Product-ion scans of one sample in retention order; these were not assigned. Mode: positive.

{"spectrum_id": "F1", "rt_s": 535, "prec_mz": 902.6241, "msms": {"902.6208": 100,"900.9688": 5,"900.6486": 14,"900.5856": 9,"900.1419": 10,"900.0819": 5,"899.6467": 9,"899.1332": 5,"825.0627": 5,"728.4879": 5,"664.4496": 5,"607.3912": 5,"215.1496": 7,"157.1206": 5}}

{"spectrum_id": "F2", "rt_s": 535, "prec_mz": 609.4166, "msms": {"609.4155": 100,"607.4884": 11,"607.4460": 14,"607.3736": 11,"595.4820": 9,"526.8719": 8,"453.2225": 8,"329.2888": 8,"311.2264": 8,"244.1549": 14,"200.1306": 9,"195.1018": 9,"186.1537": 9,"117.0914": 12}}

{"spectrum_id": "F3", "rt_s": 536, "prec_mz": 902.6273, "msms": {"902.6254": 100,"901.1232": 6,"900.7308": 8,"900.6410": 15,"900.5897": 7,"899.6318": 7,"899.5912": 8,"898.6279": 7,"737.5223": 4,"467.0260": 5,"397.2747": 4,"311.2825": 5,"282.1380": 5,"108.0858": 7}}

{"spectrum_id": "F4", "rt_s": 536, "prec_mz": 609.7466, "msms": {"609.7463": 100,"607.4617": 20,"588.5458": 20,"573.5799": 11,"545.8732": 11,"452.2607": 12,"374.1821": 15,"262.2523": 13,"262.2266": 10,"250.0859": 11,"243.2179": 15,"243.1413": 13,"215.1567": 10,"175.1303": 18}}

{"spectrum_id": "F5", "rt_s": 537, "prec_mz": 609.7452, "msms": {"609.7457": 100,"607.7560": 6,"607.4463": 10,"607.4069": 10,"606.4963": 6,"591.5748": 5,"589.5209": 6,"588.5281": 24,"497.3431": 8,"308.2975": 6,"260.2395": 14,"248.2415": 8,"244.2153": 6,"189.1032": 6}}

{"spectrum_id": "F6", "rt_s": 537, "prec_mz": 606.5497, "msms": {"604.4904": 34,"604.4199": 57,"604.2911": 32,"603.4395": 74,"588.5414": 100,"421.2356": 34,"392.3606": 36,"328.3181": 42,"307.1879": 28,"278.2473": 31,"261.2362": 36,"260.2388": 64,"99.0793": 36,"81.0679": 39}}

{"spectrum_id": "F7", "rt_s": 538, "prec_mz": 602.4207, "msms": {"600.5000": 17,"600.4335": 14,"588.5332": 27,"412.3723": 46,"411.3625": 100,"380.2428": 14,"317.1763": 45,"313.1935": 15,"267.1784": 14,"228.8121": 14,"186.1204": 13,"175.1341": 17,"117.0871": 17,"81.0327": 16}}

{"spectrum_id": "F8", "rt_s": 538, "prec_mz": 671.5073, "msms": {"671.5033": 100,"669.9355": 8,"669.5034": 27,"639.3864": 9,"632.4625": 8,"391.1939": 8,"389.2510": 12,"379.0067": 9,"287.0826": 8,"263.2058": 17,"215.1425": 11,"131.0925": 9,"117.0928": 12,"108.0857": 8}}

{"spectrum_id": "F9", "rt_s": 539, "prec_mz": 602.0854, "msms": {"599.4005": 6,"581.5219": 6,"505.3284": 7,"467.3040": 5,"412.3636": 39,"411.3590": 100,"331.2299": 5,"322.2048": 6,"317.1738": 13,"273.2003": 7,"244.1675": 11,"215.1444": 6,"175.1358": 8,"117.0924": 6}}

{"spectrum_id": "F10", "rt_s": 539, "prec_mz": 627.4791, "msms": {"627.4832": 100,"625.4537": 20,"625.0381": 23,"624.4589": 7,"624.0358": 92,"588.5305": 8,"542.0256": 7,"540.0252": 8,"503.3293": 6,"309.2704": 7,"309.2368": 7,"298.2759": 9,"255.2144": 7,"115.0744": 7}}

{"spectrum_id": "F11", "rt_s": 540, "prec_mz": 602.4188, "msms": {"600.4666": 5,"600.4087": 5,"588.5419": 6,"495.3306": 5,"413.3720": 6,"412.3699": 34,"411.3615": 100,"317.1698": 38,"313.1992": 5,"244.1660": 10,"215.1485": 6,"186.1193": 5,"185.1124": 5,"117.0909": 6}}

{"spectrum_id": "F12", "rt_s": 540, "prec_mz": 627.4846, "msms": {"627.4784": 65,"625.9464": 7,"625.4848": 11,"625.4325": 14,"625.3096": 6,"625.0387": 15,"624.9187": 6,"624.4224": 7,"624.0345": 100,"588.5427": 6,"542.0041": 7,"479.9944": 8,"413.9848": 10,"245.9346": 7}}

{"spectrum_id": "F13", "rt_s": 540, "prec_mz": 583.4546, "msms": {"583.4557": 100,"581.5435": 5,"581.4526": 6,"581.3901": 7,"558.0168": 8,"297.2734": 5,"278.1235": 6,"186.1237": 5,"175.1316": 6,"137.1047": 15,"117.0994": 5,"115.0745": 5,"108.0930": 5,"87.0450": 4}}

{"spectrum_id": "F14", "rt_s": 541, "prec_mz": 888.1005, "msms": {"888.1003": 100,"886.1319": 13,"885.6409": 18,"885.1142": 10,"884.5987": 12,"389.2714": 15,"331.2390": 17,"307.2626": 11,"302.2040": 19,"243.1595": 12,"186.1261": 19,"185.1154": 19,"175.1297": 28,"117.0880": 17}}

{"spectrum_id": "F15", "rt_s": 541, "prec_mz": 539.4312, "msms": {"539.4287": 100,"537.5574": 11,"537.3868": 14,"537.3663": 10,"537.2188": 9,"536.5078": 8,"461.3384": 7,"407.1669": 7,"282.2826": 11,"269.1035": 7,"266.0881": 9,"222.1176": 7,"121.1022": 7,"106.0746": 7}}

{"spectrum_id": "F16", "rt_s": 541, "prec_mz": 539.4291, "msms": {"539.4261": 100,"537.5358": 11,"537.4117": 9,"536.4791": 13,"524.4628": 6,"522.4976": 12,"513.7190": 5,"403.2301": 8,"399.3074": 5,"360.1752": 7,"350.1147": 6,"282.2727": 22,"177.1134": 7,"163.0769": 7}}

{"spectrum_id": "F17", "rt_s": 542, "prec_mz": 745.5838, "msms": {"745.5795": 100,"743.9783": 4,"743.5587": 28,"743.1498": 3,"742.4964": 5,"622.4534": 3,"586.4903": 4,"582.5344": 4,"575.4911": 4,"323.2622": 3,"185.1288": 3,"150.0991": 4,"149.1376": 4,"120.0813": 3}}

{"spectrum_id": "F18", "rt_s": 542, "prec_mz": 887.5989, "msms": {"887.5978": 100,"886.0920": 17,"885.5928": 28,"885.1152": 19,"505.3461": 29,"323.2449": 15,"313.1977": 16,"302.2080": 17,"291.2213": 17,"273.1886": 17,"233.1748": 29,"215.1454": 36,"175.1329": 17,"117.0918": 30}}

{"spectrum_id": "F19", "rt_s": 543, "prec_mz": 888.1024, "msms": {"888.1022": 100,"886.5809": 24,"886.1196": 19,"885.6501": 38,"884.6093": 14,"865.5938": 28,"853.5850": 13,"563.3728": 15,"302.2092": 15,"273.1931": 53,"244.1694": 16,"213.1106": 13,"117.0890": 31,"101.0977": 15}}

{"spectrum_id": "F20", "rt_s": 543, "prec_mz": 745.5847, "msms": {"745.5790": 100,"743.5533": 37,"742.4860": 10,"741.5634": 13,"741.4832": 8,"735.9363": 8,"719.4655": 7,"697.6083": 7,"621.4167": 8,"620.1315": 9,"574.4787": 8,"524.3968": 9,"241.1137": 7,"113.0647": 8}}

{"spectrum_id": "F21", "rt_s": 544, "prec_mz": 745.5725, "msms": {"745.5746": 100,"744.0122": 10,"743.5585": 29,"743.4507": 12,"743.0191": 7,"742.5331": 10,"714.4790": 11,"529.3135": 7,"386.7434": 8,"324.2274": 7,"248.1687": 7,"199.1527": 6,"135.0447": 8,"117.0933": 8}}

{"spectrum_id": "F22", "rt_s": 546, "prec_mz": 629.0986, "msms": {"629.0897": 100,"627.5269": 9,"627.4711": 28,"627.4022": 10,"626.4153": 10,"625.9377": 11,"608.5649": 8,"467.3465": 9,"409.3469": 7,"349.1884": 9,"317.1659": 9,"302.2092": 8,"117.0913": 9,"115.0695": 7}}

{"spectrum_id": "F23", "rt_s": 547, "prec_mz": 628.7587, "msms": {"628.7564": 100,"626.4918": 13,"626.4102": 8,"625.9306": 8,"625.4644": 11,"625.0424": 11,"611.9233": 8,"609.4734": 9,"495.3249": 9,"395.3844": 8,"324.8808": 8,"291.2341": 7,"190.9012": 19,"117.0854": 9}}

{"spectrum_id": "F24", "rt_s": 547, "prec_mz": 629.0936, "msms": {"629.0952": 100,"627.4907": 7,"627.4356": 7,"627.3074": 5,"626.9277": 6,"626.0294": 7,"425.3712": 5,"311.2980": 5,"281.1363": 6,"215.1463": 9,"190.9072": 4,"186.1208": 8,"157.1073": 5,"108.0864": 5}}

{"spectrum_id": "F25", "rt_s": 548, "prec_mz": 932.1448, "msms": {"932.1440": 100,"930.6326": 31,"929.6708": 13,"929.6265": 11,"929.1887": 5,"928.6711": 10,"928.6143": 6,"927.6293": 6,"844.5890": 4,"819.8172": 4,"773.4902": 4,"612.9106": 4,"291.2147": 4,"282.2831": 4}}

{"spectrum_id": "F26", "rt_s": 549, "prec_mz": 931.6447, "msms": {"931.6436": 100,"930.1180": 10,"929.6821": 6,"929.6393": 7,"929.3039": 4,"929.1765": 5,"927.6433": 5,"926.9748": 4,"873.1096": 4,"848.5677": 5,"347.2116": 4,"340.2892": 3,"117.0895": 4,"99.0761": 3}}

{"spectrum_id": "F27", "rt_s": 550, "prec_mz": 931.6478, "msms": {"931.6453": 100,"930.1379": 4,"930.0827": 4,"929.6556": 8,"929.5958": 9,"929.3113": 4,"929.1578": 8,"928.6134": 6,"928.1266": 4,"927.6409": 4,"927.5934": 6,"911.6157": 4,"844.5252": 4,"132.0735": 4}}

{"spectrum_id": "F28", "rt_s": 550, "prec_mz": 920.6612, "msms": {"918.6201": 19,"918.1203": 39,"917.6263": 92,"917.1211": 100,"916.6735": 29,"916.6184": 95,"789.9854": 22,"272.1728": 17,"244.1617": 26,"233.1730": 23,"215.1442": 19,"117.0903": 35,"101.0971": 21,"99.0810": 18}}

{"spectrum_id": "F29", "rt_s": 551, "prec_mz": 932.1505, "msms": {"932.1459": 100,"930.6379": 35,"930.1652": 12,"929.6948": 8,"929.6533": 9,"929.5240": 4,"929.1624": 17,"928.9039": 4,"928.6462": 13,"928.1473": 4,"927.6238": 4,"824.0495": 4,"389.2514": 5,"99.0813": 5}}

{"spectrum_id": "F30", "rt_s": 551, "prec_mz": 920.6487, "msms": {"918.1702": 26,"918.1170": 22,"917.6217": 72,"917.1193": 100,"916.6149": 94,"894.1137": 19,"677.9829": 15,"621.4175": 15,"302.2032": 15,"273.1887": 28,"244.1675": 23,"233.1719": 30,"173.1132": 14,"117.0896": 19}}

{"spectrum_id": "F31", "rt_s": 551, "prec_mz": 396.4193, "msms": {"396.4209": 100,"382.4093": 4,"352.9535": 5,"297.2606": 5,"256.2659": 8,"255.2204": 4,"209.0932": 6,"159.1147": 4,"130.0971": 6,"122.0965": 4,"121.1049": 4,"117.0670": 4,"87.0462": 6,"85.0277": 4}}

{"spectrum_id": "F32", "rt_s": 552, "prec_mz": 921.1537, "msms": {"919.3118": 19,"918.6159": 20,"918.1198": 19,"917.6206": 75,"917.1245": 100,"916.6257": 24,"894.1160": 18,"679.4564": 21,"360.2484": 18,"215.1478": 15,"214.1365": 19,"175.0996": 15,"117.0943": 29,"115.0755": 17}}

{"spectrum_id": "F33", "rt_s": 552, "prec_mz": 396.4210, "msms": {"396.4200": 100,"394.4138": 6,"367.2078": 4,"256.2701": 5,"240.1225": 4,"237.1117": 5,"172.1765": 6,"161.1323": 4,"141.0941": 4,"107.0865": 4,"98.1035": 4,"91.0532": 4,"85.1079": 5,"81.0694": 4}}

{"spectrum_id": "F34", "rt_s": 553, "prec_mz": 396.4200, "msms": {"396.4224": 100,"380.3191": 5,"191.1729": 7,"189.1564": 5,"174.1423": 6,"159.1118": 6,"148.1180": 6,"145.1016": 5,"142.1230": 5,"137.0643": 5,"131.0835": 6,"130.1007": 7,"125.1301": 9,"81.0712": 6}}

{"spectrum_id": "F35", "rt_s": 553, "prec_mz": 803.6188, "msms": {"803.6241": 100,"802.0233": 7,"801.6096": 31,"801.5493": 20,"800.0089": 20,"799.5787": 12,"799.4969": 8,"641.9067": 7,"615.0211": 6,"545.4260": 7,"185.1252": 7,"138.0538": 8,"95.0800": 6,"81.0307": 8}}

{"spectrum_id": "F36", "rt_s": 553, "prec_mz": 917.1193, "msms": {"917.1196": 100,"914.1279": 21,"913.6893": 24,"913.1263": 25,"911.6432": 14,"795.5410": 19,"476.3304": 16,"447.2901": 30,"273.1916": 13,"186.1240": 26,"175.1359": 16,"117.0920": 27,"99.0798": 27,"87.0459": 14}}

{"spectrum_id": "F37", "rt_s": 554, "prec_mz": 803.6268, "msms": {"803.6226": 100,"801.6069": 26,"801.5609": 27,"799.5826": 6,"787.5270": 7,"771.7120": 5,"746.8107": 6,"493.6637": 6,"440.9710": 5,"291.2075": 6,"262.1979": 5,"224.1745": 6,"193.0982": 6,"109.1025": 6}}

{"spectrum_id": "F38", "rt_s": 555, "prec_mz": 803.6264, "msms": {"803.6196": 100,"802.0178": 9,"801.6133": 20,"801.5383": 15,"801.2991": 11,"801.0295": 19,"800.5948": 13,"799.6464": 10,"635.5301": 8,"448.2993": 9,"279.2422": 8,"255.1599": 8,"215.1451": 9,"85.1029": 9}}

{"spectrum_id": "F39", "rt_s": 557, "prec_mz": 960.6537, "msms": {"960.6597": 100,"958.6641": 14,"958.6122": 11,"957.7363": 8,"956.6024": 9,"950.4312": 8,"843.9513": 7,"712.3882": 10,"603.4014": 8,"529.7112": 7,"401.3892": 8,"233.1285": 7,"199.1407": 7,"159.1400": 9}}

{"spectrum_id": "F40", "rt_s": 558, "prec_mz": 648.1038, "msms": {"648.1060": 100,"646.4681": 19,"645.5043": 24,"645.4342": 10,"506.3390": 10,"361.2060": 12,"349.1946": 10,"329.2458": 9,"287.1855": 14,"255.1307": 9,"237.1002": 9,"215.8204": 9,"199.1356": 10,"175.1258": 9}}

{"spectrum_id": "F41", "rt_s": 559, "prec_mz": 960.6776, "msms": {"959.0934": 57,"958.6818": 100,"958.6230": 50,"957.6455": 56,"957.1573": 38,"953.3521": 37,"884.3062": 56,"809.0541": 50,"795.5391": 38,"767.2552": 40,"624.4000": 44,"466.2489": 41,"437.3528": 37,"137.1094": 36}}

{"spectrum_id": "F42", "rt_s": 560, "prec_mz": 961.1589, "msms": {"961.1658": 100,"959.6559": 15,"959.5383": 4,"959.1679": 5,"958.7084": 11,"958.6581": 5,"958.2709": 5,"958.1417": 7,"957.6956": 6,"953.3911": 4,"862.0046": 5,"597.3306": 5,"427.3604": 4,"389.2674": 6}}

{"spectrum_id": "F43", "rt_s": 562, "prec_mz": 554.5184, "msms": {"552.4922": 6,"551.3892": 8,"551.3467": 5,"538.5004": 5,"537.5101": 35,"536.5058": 100,"519.4977": 15,"518.4929": 49,"506.4848": 12,"282.2802": 17,"265.2721": 31,"264.2688": 50,"253.2734": 8,"252.2708": 16}}

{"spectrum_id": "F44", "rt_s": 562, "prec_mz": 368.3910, "msms": {"368.3876": 100,"366.2242": 7,"269.1344": 6,"253.1340": 6,"233.1150": 7,"203.0605": 7,"200.1098": 10,"173.0789": 6,"169.0865": 9,"165.1272": 7,"158.0914": 6,"137.0962": 9,"123.0565": 6,"86.0594": 9}}

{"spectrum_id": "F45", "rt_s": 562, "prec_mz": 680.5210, "msms": {"680.5143": 100,"677.9637": 13,"677.5300": 34,"677.4714": 15,"612.9280": 11,"404.2854": 12,"335.1903": 12,"258.1689": 11,"257.1474": 14,"215.2559": 11,"193.1034": 12,"117.0882": 14,"108.0922": 13,"88.0429": 11}}

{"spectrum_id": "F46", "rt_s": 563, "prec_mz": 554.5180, "msms": {"551.2618": 17,"537.5113": 73,"537.4682": 11,"536.5040": 85,"519.4957": 38,"518.4913": 47,"506.4984": 14,"282.2848": 11,"273.1884": 13,"264.2682": 100,"254.2501": 16,"253.2676": 11,"252.2662": 14,"250.2458": 14}}

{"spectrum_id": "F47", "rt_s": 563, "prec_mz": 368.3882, "msms": {"368.3876": 100,"366.2000": 7,"366.1671": 5,"280.1325": 6,"238.1190": 5,"209.8767": 7,"209.0872": 6,"177.0891": 7,"175.1391": 10,"135.1143": 6,"132.0843": 6,"125.0696": 5,"123.0424": 6,"80.9437": 6}}

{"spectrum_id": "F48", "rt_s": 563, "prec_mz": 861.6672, "msms": {"861.6629": 100,"860.1169": 12,"859.6371": 24,"859.5724": 21,"859.2125": 9,"858.6508": 17,"858.6170": 14,"858.0846": 10,"821.8868": 12,"782.6453": 9,"265.1473": 10,"115.0794": 9,"108.0832": 9,"101.0972": 12}}

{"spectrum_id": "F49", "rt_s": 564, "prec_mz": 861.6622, "msms": {"861.6686": 100,"860.0925": 11,"859.6453": 8,"859.0503": 7,"858.1391": 10,"857.5242": 8,"782.0220": 9,"781.4620": 9,"389.7889": 7,"311.2936": 7,"309.2874": 8,"291.2111": 7,"262.2552": 7,"185.0430": 6}}

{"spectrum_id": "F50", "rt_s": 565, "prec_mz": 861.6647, "msms": {"861.6650": 100,"860.0662": 7,"859.9805": 8,"859.6437": 25,"858.6343": 10,"857.6318": 6,"711.4935": 7,"634.8310": 7,"591.3958": 7,"409.7686": 7,"371.2438": 6,"353.1959": 6,"215.1489": 10,"117.0804": 7}}

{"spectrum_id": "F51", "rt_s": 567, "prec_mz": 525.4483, "msms": {"523.5896": 46,"523.4796": 40,"523.3174": 43,"506.4883": 55,"431.8210": 43,"397.1799": 37,"366.1488": 43,"337.0997": 37,"333.1260": 37,"292.2997": 43,"277.0933": 37,"250.2556": 100,"249.1514": 43,"247.2409": 46}}

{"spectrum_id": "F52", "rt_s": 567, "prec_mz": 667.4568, "msms": {"667.4566": 100,"665.5757": 26,"665.5171": 25,"665.4557": 27,"664.4985": 20,"664.4594": 17,"629.3806": 12,"553.4531": 11,"387.2550": 14,"233.1208": 10,"155.1871": 11,"137.0904": 13,"85.1023": 18,"81.0271": 10}}

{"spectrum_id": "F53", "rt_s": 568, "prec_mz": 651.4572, "msms": {"649.4464": 39,"648.7705": 62,"648.4391": 95,"648.3766": 15,"648.1033": 100,"455.3058": 13,"345.2224": 15,"204.1564": 20,"186.1250": 17,"175.1342": 16,"117.0920": 18,"115.0763": 23,"101.0722": 18,"81.0311": 15}}

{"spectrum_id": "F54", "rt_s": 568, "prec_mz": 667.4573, "msms": {"667.4512": 100,"665.5370": 13,"665.4747": 13,"665.4342": 25,"664.4790": 22,"351.2232": 10,"311.2954": 11,"289.0952": 10,"267.1693": 11,"237.8100": 10,"233.1689": 25,"173.1042": 12,"117.0910": 18,"101.0980": 10}}

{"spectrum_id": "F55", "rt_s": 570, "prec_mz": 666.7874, "msms": {"666.7801": 100,"664.4630": 33,"663.4437": 51,"663.0726": 20,"648.5094": 19,"607.3981": 20,"551.3265": 16,"531.2240": 16,"458.8004": 17,"387.2284": 17,"385.2385": 32,"323.0880": 21,"319.1894": 19,"209.1128": 17}}

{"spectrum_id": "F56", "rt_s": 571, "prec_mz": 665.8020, "msms": {"663.4698": 100,"607.3865": 33,"488.3277": 22,"439.2187": 24,"378.3289": 19,"360.2496": 23,"351.2115": 20,"339.1368": 20,"289.1035": 19,"285.8533": 21,"273.1874": 22,"233.1733": 26,"137.1050": 21,"117.0931": 32}}

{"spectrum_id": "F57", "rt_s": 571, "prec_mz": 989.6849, "msms": {"989.6857": 100,"987.7260": 27,"987.6491": 11,"987.2816": 9,"986.6242": 15,"986.2071": 11,"982.9268": 8,"910.6145": 7,"901.5695": 8,"818.0549": 8,"631.9984": 12,"598.4871": 7,"509.8340": 8,"195.0680": 8}}

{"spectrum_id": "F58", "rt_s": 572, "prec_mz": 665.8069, "msms": {"663.4728": 100,"642.7028": 36,"552.3279": 42,"496.3300": 90,"385.2314": 66,"307.1030": 40,"279.1639": 45,"236.2425": 45,"215.1422": 62,"197.1191": 38,"155.0705": 50,"137.0539": 38,"117.8549": 38,"81.0313": 71}}

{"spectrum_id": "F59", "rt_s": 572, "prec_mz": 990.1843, "msms": {"990.1871": 100,"988.6827": 35,"988.5291": 8,"988.2151": 13,"987.2156": 9,"986.7066": 12,"985.6241": 10,"982.0204": 7,"797.9614": 10,"322.0970": 7,"307.2652": 9,"271.1122": 7,"229.0062": 9,"186.1226": 12}}

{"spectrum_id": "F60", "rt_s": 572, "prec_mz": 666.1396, "msms": {"664.4723": 45,"663.4603": 100,"662.9514": 23,"662.4398": 30,"641.9227": 25,"525.8559": 28,"434.1961": 31,"371.4343": 24,"327.0856": 32,"247.8353": 28,"244.1601": 32,"175.1278": 23,"117.0922": 41,"101.0944": 25}}

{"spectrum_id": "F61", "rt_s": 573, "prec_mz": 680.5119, "msms": {"680.5181": 100,"678.6525": 13,"678.5316": 18,"677.5209": 31,"677.4758": 32,"666.7179": 15,"422.3318": 13,"389.2505": 21,"389.0154": 13,"375.2336": 13,"318.1498": 14,"282.2815": 15,"167.0999": 14,"115.0740": 23}}

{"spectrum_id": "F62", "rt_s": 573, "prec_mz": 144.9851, "msms": {"144.9834": 40,"131.9633": 23,"123.9637": 3,"121.9650": 100}}

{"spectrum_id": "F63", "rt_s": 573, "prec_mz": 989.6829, "msms": {"989.6873": 100,"987.6993": 16,"987.2081": 11,"986.9921": 6,"986.7070": 7,"986.1913": 5,"906.9203": 6,"853.0295": 6,"324.2659": 5,"317.2278": 7,"265.2577": 6,"185.1505": 6,"118.0889": 8,"117.0892": 9}}

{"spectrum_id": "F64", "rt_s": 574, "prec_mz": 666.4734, "msms": {"663.4642": 100,"621.5536": 39,"607.3951": 34,"605.1044": 30,"417.3227": 29,"385.2400": 35,"313.1964": 32,"286.8595": 34,"227.8123": 30,"175.1349": 37,"137.1068": 36,"121.0626": 28,"117.0915": 49,"115.0749": 52}}

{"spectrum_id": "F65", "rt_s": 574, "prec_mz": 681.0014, "msms": {"679.4628": 74,"679.3027": 88,"678.8726": 53,"678.1375": 64,"677.4501": 100,"677.1107": 76,"604.3901": 60,"587.3647": 62,"545.3768": 62,"351.2258": 53,"229.1514": 59,"215.1326": 55,"214.1568": 57,"117.0892": 91}}

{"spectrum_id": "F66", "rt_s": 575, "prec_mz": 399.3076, "msms": {"399.3085": 100,"397.4209": 3,"397.2949": 11,"387.0056": 3,"378.0062": 6,"368.0292": 3,"367.0006": 3,"279.1061": 3,"253.1032": 3,"245.9777": 3,"207.0972": 3,"203.1371": 3,"123.0418": 3,"86.1053": 3}}

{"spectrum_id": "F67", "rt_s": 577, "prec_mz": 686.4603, "msms": {"686.4614": 100,"684.4825": 57,"683.9827": 42,"683.5744": 23,"683.4842": 62,"648.3981": 18,"517.4714": 32,"445.2250": 18,"313.1988": 21,"233.1762": 19,"190.9051": 21,"186.1249": 19,"174.0954": 21,"115.0768": 19}}

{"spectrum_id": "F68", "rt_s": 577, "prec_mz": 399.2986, "msms": {"397.2942": 94,"382.3840": 82,"379.1751": 76,"379.0920": 100,"379.0031": 68,"373.9660": 71,"319.0178": 68,"309.9478": 79,"291.9463": 74,"266.1065": 71,"213.1105": 82,"137.0980": 74,"131.0778": 74,"125.0181": 68}}

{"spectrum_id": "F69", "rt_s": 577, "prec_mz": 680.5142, "msms": {"680.5118": 100,"678.5007": 32,"677.4672": 30,"677.3841": 28,"677.1229": 28,"445.3182": 20,"429.2828": 20,"313.1750": 19,"247.1618": 20,"244.1664": 25,"227.8096": 23,"146.1110": 21,"108.0848": 22,"81.0382": 34}}

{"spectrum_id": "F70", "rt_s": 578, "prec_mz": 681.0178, "msms": {"681.0158": 100,"677.8081": 25,"677.4592": 20,"677.2126": 12,"677.1198": 27,"583.3903": 24,"409.2607": 17,"387.2366": 16,"302.2071": 14,"244.1718": 15,"195.1496": 11,"185.1154": 12,"117.0898": 21,"81.0296": 18}}

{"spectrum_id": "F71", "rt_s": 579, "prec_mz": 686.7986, "msms": {"686.8065": 100,"684.4882": 43,"683.9780": 40,"683.4761": 36,"570.0378": 17,"517.0615": 16,"403.2654": 14,"308.2008": 16,"273.1812": 15,"233.1699": 19,"208.1289": 14,"175.1346": 21,"117.0899": 29,"80.9430": 16}}

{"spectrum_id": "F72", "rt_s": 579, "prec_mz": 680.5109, "msms": {"680.5096": 100,"678.6142": 15,"678.4519": 19,"677.5358": 21,"677.4576": 43,"677.1209": 43,"676.7900": 21,"379.2419": 16,"272.1793": 14,"243.1713": 13,"211.0823": 13,"195.1435": 16,"175.1298": 15,"101.0805": 14}}

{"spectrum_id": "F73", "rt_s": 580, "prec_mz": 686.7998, "msms": {"686.7980": 100,"684.9758": 14,"684.9426": 13,"684.8186": 11,"684.4724": 20,"683.9847": 20,"683.5121": 9,"683.4640": 15,"418.2513": 10,"403.2526": 9,"389.2194": 11,"185.1178": 9,"157.1044": 8,"123.0460": 10}}

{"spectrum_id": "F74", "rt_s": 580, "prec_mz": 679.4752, "msms": {"677.7964": 25,"677.4579": 63,"677.1193": 100,"676.7900": 38,"676.4501": 23,"622.5380": 13,"575.4062": 14,"409.2732": 17,"267.1811": 18,"243.1607": 19,"233.1776": 15,"214.1334": 16,"117.0898": 28,"99.0789": 15}}

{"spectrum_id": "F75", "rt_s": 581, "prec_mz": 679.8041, "msms": {"677.9648": 17,"677.7812": 30,"677.4485": 49,"677.1238": 100,"676.7836": 76,"676.4384": 31,"622.0027": 19,"387.2353": 17,"305.8748": 17,"273.1901": 31,"244.1636": 27,"214.1407": 17,"186.1254": 18,"115.0741": 29}}

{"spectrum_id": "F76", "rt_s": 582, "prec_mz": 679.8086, "msms": {"677.7904": 50,"677.5142": 45,"677.4427": 71,"677.1212": 100,"676.7903": 92,"676.4182": 24,"331.2168": 23,"273.1875": 33,"248.1618": 46,"243.1540": 24,"215.1449": 35,"186.1234": 24,"117.0911": 43,"81.0312": 27}}

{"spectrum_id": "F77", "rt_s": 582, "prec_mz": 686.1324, "msms": {"686.1336": 100,"684.5427": 16,"684.4868": 14,"683.9753": 25,"683.4943": 43,"682.5681": 12,"659.9055": 14,"403.2431": 20,"380.7467": 13,"345.2278": 13,"233.1697": 11,"186.1265": 11,"117.0945": 14,"108.0867": 18}}

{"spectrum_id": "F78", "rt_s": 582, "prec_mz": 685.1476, "msms": {"683.5516": 28,"683.4812": 100,"682.0110": 55,"681.5731": 20,"681.5142": 56,"681.3768": 14,"681.0282": 21,"561.3671": 16,"422.2966": 15,"403.2450": 33,"317.1931": 14,"279.1634": 15,"117.0887": 18,"107.0938": 15}}

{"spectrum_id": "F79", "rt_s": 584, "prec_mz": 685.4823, "msms": {"683.4988": 100,"682.5241": 19,"682.4736": 26,"679.4753": 19,"613.4224": 23,"612.4027": 20,"503.4626": 21,"488.7209": 20,"306.2602": 21,"286.1856": 20,"267.1747": 24,"244.1670": 21,"186.1120": 21,"175.1285": 21}}

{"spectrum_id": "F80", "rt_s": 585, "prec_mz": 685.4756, "msms": {"685.4789": 73,"683.4617": 100,"683.3602": 36,"682.5272": 35,"682.0572": 34,"681.9948": 36,"670.4424": 32,"606.9722": 26,"438.7902": 31,"409.2708": 27,"403.2369": 32,"267.8591": 27,"267.1788": 39,"248.1636": 47}}

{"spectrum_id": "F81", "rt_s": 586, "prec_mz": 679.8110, "msms": {"678.1293": 12,"677.7885": 38,"677.4553": 66,"677.1204": 100,"676.7812": 46,"661.4393": 14,"554.8862": 11,"408.2549": 16,"247.8286": 16,"233.1739": 16,"214.1407": 15,"185.1158": 15,"175.1332": 15,"108.0884": 12}}

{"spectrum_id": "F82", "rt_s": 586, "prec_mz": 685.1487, "msms": {"683.4787": 100,"682.4690": 65,"682.0262": 60,"680.4890": 41,"625.1523": 32,"562.3621": 49,"525.3378": 30,"505.3293": 42,"306.2042": 48,"272.1819": 35,"267.1764": 31,"175.1304": 35,"157.1017": 33,"117.0893": 36}}

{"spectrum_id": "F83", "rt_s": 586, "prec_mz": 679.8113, "msms": {"677.7857": 18,"677.4592": 49,"677.1141": 94,"676.7845": 100,"670.9595": 18,"389.2457": 18,"302.2133": 18,"272.1800": 13,"247.8293": 18,"244.1628": 25,"233.1747": 26,"228.8149": 17,"215.1463": 29,"186.1241": 32}}

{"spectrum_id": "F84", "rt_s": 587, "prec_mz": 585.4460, "msms": {"585.4470": 100,"583.4780": 10,"583.3993": 7,"582.5151": 11,"538.4753": 8,"529.3935": 10,"501.4071": 7,"494.8355": 7,"325.1555": 6,"300.2892": 6,"284.2933": 7,"267.1169": 10,"255.0461": 9,"191.1042": 7}}

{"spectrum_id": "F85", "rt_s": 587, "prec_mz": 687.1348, "msms": {"687.1344": 100,"685.4809": 4,"685.4240": 3,"685.1420": 2,"684.9609": 2,"684.4274": 3,"683.9818": 3,"679.4669": 3,"273.1884": 2,"267.1799": 2,"185.1196": 3,"157.0995": 2,"117.0909": 2,"99.0797": 3}}

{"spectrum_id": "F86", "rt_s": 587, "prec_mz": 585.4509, "msms": {"585.4514": 100,"583.4798": 5,"558.0145": 4,"525.2745": 3,"420.2136": 4,"361.9099": 3,"321.1381": 4,"312.9297": 4,"273.1792": 4,"223.0850": 3,"173.0736": 4,"160.1111": 4,"123.1176": 6,"121.0661": 4}}

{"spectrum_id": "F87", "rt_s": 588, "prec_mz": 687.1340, "msms": {"687.1349": 100,"685.5574": 6,"685.4955": 3,"685.4498": 3,"685.1483": 3,"684.9602": 2,"306.2042": 3,"247.8267": 3,"215.1416": 2,"204.1806": 2,"186.1196": 3,"175.1348": 3,"166.1293": 3,"117.0894": 2}}

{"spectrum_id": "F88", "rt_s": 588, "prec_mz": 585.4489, "msms": {"585.4483": 100,"583.4966": 5,"569.3843": 6,"545.7653": 4,"530.4081": 5,"419.0613": 6,"301.1614": 5,"249.1435": 6,"239.1167": 4,"232.1485": 5,"198.0227": 4,"165.0439": 5,"153.0535": 5,"149.1251": 5}}

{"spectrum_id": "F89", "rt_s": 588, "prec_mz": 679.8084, "msms": {"678.1270": 28,"677.4612": 100,"677.1172": 41,"676.7866": 79,"563.3777": 24,"525.8439": 25,"447.2844": 26,"409.2646": 25,"273.6962": 22,"244.1630": 22,"229.1537": 29,"151.0608": 23,"117.0912": 25,"115.0725": 37}}

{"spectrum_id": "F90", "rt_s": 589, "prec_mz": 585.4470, "msms": {"585.4490": 100,"583.4814": 9,"583.2944": 9,"558.0197": 9,"547.4377": 3,"530.0894": 3,"347.0722": 4,"323.1952": 6,"288.9858": 4,"243.0148": 3,"143.0688": 3,"123.0426": 6,"103.0738": 5,"83.0603": 3}}

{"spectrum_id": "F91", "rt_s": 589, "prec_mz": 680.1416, "msms": {"678.4958": 37,"677.7894": 100,"677.5495": 34,"677.4479": 83,"677.1309": 82,"458.3020": 42,"438.7877": 45,"331.2053": 34,"267.1756": 72,"247.8320": 90,"244.1629": 44,"233.1756": 54,"186.1255": 56,"117.0868": 54}}
